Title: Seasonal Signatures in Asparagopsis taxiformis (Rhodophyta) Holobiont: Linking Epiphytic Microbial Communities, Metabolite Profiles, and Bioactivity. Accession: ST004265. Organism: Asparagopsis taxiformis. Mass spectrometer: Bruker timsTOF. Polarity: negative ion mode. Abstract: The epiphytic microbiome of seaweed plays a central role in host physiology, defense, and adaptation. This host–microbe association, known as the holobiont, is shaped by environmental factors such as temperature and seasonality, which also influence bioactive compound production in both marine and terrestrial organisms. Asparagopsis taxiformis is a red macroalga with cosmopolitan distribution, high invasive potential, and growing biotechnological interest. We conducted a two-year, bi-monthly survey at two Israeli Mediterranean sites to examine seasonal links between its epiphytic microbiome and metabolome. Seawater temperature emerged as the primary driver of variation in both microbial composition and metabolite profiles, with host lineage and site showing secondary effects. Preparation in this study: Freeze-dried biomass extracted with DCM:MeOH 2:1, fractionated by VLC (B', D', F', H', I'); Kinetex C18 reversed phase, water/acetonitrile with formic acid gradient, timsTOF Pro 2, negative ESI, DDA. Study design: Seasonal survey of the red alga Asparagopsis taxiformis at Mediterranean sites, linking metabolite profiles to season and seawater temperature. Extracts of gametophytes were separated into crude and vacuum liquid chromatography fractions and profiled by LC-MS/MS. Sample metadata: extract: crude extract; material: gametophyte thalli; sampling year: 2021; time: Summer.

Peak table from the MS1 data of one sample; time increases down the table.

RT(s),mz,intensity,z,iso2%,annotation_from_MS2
397,386.6886,6.7e3,-,-,
397,446.7096,6.2e3,-,-,
400,445.1869,5.4e4,1,5,
400,431.1713,1.4e4,1,-,
400,265.1085,7.2e3,-,-,
401,238.7538,6.0e3,-,-,
401,240.7519,6.0e3,-,-,
402,297.1534,8.0e3,1,-,
403,265.1482,4.6e4,1,5,
405,629.4701,1.6e4,-,-,
405,631.4680,1.2e4,-,-,
405,627.4719,1.0e4,-,-,
407,223.1242,7.9e3,-,-,
408,291.1992,7.2e3,-,-,
411,188.9396,1.2e4,-,-,
413,260.8823,1.3e4,-,-,
415,286.8387,7.9e3,-,-,
415,228.9320,6.4e3,-,-,
417,311.1689,2.9e4,1,-,
417,270.1409,8.7e3,2,-,
419,269.2126,1.2e4,1,-,
420,309.1745,4.6e4,1,-,
420,481.2573,1.1e4,1,-,
422,555.2848,1.9e5,1,8,
422,577.2675,2.0e4,1,-,
422,259.1919,1.4e4,-,-,
422,599.2488,9.6e3,1,-,
426,483.2732,3.6e4,1,-,LPG 16:0; C22H45O9P [M-H]-
427,277.1489,7.2e4,2,-,
427,353.2011,1.9e4,1,-,
427,278.1484,9.0e3,-,-,
427,293.2128,8.0e3,-,-,
432,325.1848,2.7e4,1,5,
432,317.2126,6.5e3,-,-,
433,397.2268,1.1e4,-,-,
433,362.2373,9.6e3,-,-,
436,293.1795,2.0e4,1,-,
437,199.1707,2.5e4,1,-,
438,284.1569,9.4e3,2,-,
438,470.7252,6.2e3,-,-,
439,435.2757,6.4e3,-,-,
442,653.3762,2.2e4,1,-,
442,713.3968,1.2e4,1,-,
442,699.3811,1.0e4,1,-,
442,675.3577,6.3e3,-,-,
445,241.2177,7.7e3,-,-,
447,339.2004,2.1e4,1,-,
447,295.2284,6.0e3,-,-,
448,249.1864,4.8e4,1,-,
453,337.2062,8.6e3,-,-,
456,437.2912,8.4e3,1,-,
456,299.2598,8.0e3,1,-,
456,461.2913,7.9e3,1,-,
458,225.1862,1.9e4,1,-,
458,719.3689,1.0e4,1,-,
460,301.0354,7.6e3,-,-,
460,303.0328,7.3e3,-,-,
461,473.2829,2.0e4,1,-,
465,213.1863,2.2e4,1,-,
470,275.2020,1.6e4,1,-,
470,363.1855,6.1e3,-,-,
471,297.2440,1.2e4,1,-,
476,251.2020,4.8e4,1,-,
479,287.2232,2.1e4,-,-,
481,491.3227,5.7e4,1,6,
481,551.3438,4.0e4,1,-,
481,537.3284,3.7e4,1,-,
481,513.3048,1.1e4,-,-,
481,527.2994,9.2e3,-,-,
483,447.2749,6.2e3,-,-,
486,239.2019,4.0e4,1,-,
486,327.2907,5.5e3,-,-,
489,301.2174,3.7e5,1,3,
489,257.2277,1.6e4,-,-,
492,250.1453,8.4e3,-,-,
493,227.2017,1.5e6,1,1,
493,557.4969,7.6e3,1,-,
497,205.1598,1.6e5,1,-,
497,277.2175,9.5e4,1,-,
502,449.3304,2.4e4,1,-,
503,243.1969,9.0e3,-,-,
504,255.2330,5.2e4,1,-,
507,229.1599,6.6e3,-,-,
508,253.2175,6.7e5,1,-,C16H29O2-
509,431.6888,8.2e3,-,-,
510,475.3462,1.2e4,1,-,
513,871.4884,7.1e3,1,-,
514,465.3140,2.6e4,1,6,
514,463.2893,1.1e4,1,-,
515,477.3047,1.5e4,1,-,
516,361.2333,6.5e3,2,-,
516,259.2434,6.4e3,-,-,
518,303.2334,5.4e5,1,2,
521,241.2176,3.2e5,1,1,
522,353.3065,2.1e4,1,-,
524,279.2334,2.2e5,1,-,
524,309.2279,6.2e3,-,-,
525,477.3045,8.9e4,1,7,
525,477.3619,2.7e4,1,-,
525,281.2484,1.0e4,1,-,
525,484.3058,8.8e3,-,-,
527,465.3053,5.7e4,1,-,
527,305.1978,2.6e4,1,-,
527,855.4935,1.5e4,-,-,
527,352.3221,1.5e4,-,-,
527,398.3279,5.7e3,-,-,
528,412.3434,7.8e3,-,-,
529,329.2493,2.0e4,1,-,
529,427.3794,7.4e3,1,-,
532,534.3032,7.6e3,-,-,
535,479.3202,1.7e5,1,7,
536,351.2910,1.0e4,1,-,
538,267.2335,3.8e4,1,-,
541,491.3204,7.9e4,1,-,
541,305.2492,6.5e4,1,-,
541,785.4518,2.6e4,1,16,
541,667.4100,1.1e4,1,-,
541,701.4120,6.7e3,-,-,
541,856.4966,6.3e3,-,-,
542,590.4467,1.8e4,1,-,
542,549.3834,5.6e3,1,-,
544,857.5062,6.6e3,-,-,
545,408.2679,1.6e4,-,-,
545,425.3640,1.2e4,1,-,
545,547.4044,8.1e3,-,-,
545,409.2652,6.1e3,-,-,
546,493.3360,1.5e5,1,8,
546,355.0571,7.6e3,-,-,
548,811.4676,8.7e3,1,-,
548,188.9055,8.1e3,-,-,
549,255.2334,6.3e6,1,2,
549,126.9051,3.9e5,-,-,
549,585.5288,4.8e4,1,12,
549,116.9286,4.1e4,-,-,
549,533.4554,1.4e4,-,-,
549,172.9107,1.1e4,-,-,
549,729.6260,1.0e4,1,24,
549,323.2209,9.9e3,-,-,C17H32NaO4-
549,355.1587,9.2e3,-,-,
549,663.5039,7.3e3,-,-,
549,561.4381,5.7e3,1,-,
551,329.2886,4.0e4,1,-,
551,505.3936,2.3e4,1,-,
551,443.2423,2.1e4,1,44,
551,588.4307,1.3e4,1,-,
554,604.4620,1.7e4,1,-,
554,600.4310,1.0e4,-,-,
554,563.3990,7.9e3,1,-,
555,787.4671,3.1e4,1,19,
555,331.2647,1.5e4,1,-,
555,869.5117,6.1e3,1,-,
557,737.4516,2.3e5,1,13,
557,681.2968,1.4e4,-,-,
557,634.4725,7.2e3,1,-,
557,604.4268,7.0e3,1,-,
559,590.4462,1.3e4,1,-,
559,607.4256,1.2e4,1,-,
561,281.2489,1.2e6,1,2,
561,763.4659,1.0e5,1,14,SQDG 30:1; C39H72O12S [M-H]-
561,134.8948,1.6e4,-,-,
561,611.5440,1.6e4,1,14,
563,813.4826,7.2e4,1,17,
563,606.4407,7.4e3,-,-,
563,845.3905,6.7e3,-,-,
563,843.3921,6.2e3,-,-,
565,407.2657,5.3e4,-,-,
565,453.2711,2.8e4,1,12,
565,574.4507,2.3e4,1,-,
565,602.4457,1.4e4,1,-,
565,467.2870,1.2e4,1,-,
565,467.4106,6.6e3,-,-,
567,269.2488,9.8e4,1,2,
567,789.4819,3.4e4,1,18,
567,672.2928,9.5e3,1,-,
569,839.4977,4.9e5,1,17,
569,658.2772,4.5e4,1,5,
569,596.4352,3.1e4,1,-,
569,577.4139,2.0e4,1,11,
569,751.4671,1.7e4,-,-,
569,295.2645,8.8e3,-,-,
569,618.4428,8.3e3,-,-,
569,136.8919,6.0e3,-,-,
571,307.2644,5.0e4,1,-,
573,621.4408,5.8e3,-,-,
574,598.4511,4.2e4,1,-,
574,509.3620,2.4e4,1,41,
574,815.4980,2.1e4,1,16,
574,561.4195,1.2e4,-,-,
576,591.4304,9.6e4,1,10,
576,242.1765,1.4e4,-,-,C13H24NO3-
576,547.4049,1.1e4,1,-,
576,157.1236,7.4e3,-,-,
576,1001.3713,5.6e3,-,-,
578,691.4558,6.5e3,1,-,
580,765.4826,2.4e6,1,13,
582,612.4665,1.0e4,-,-,
584,791.4980,2.5e5,1,16,
584,841.5133,1.9e5,1,16,
584,575.4351,3.0e4,1,-,
584,239.0601,2.2e4,1,11,
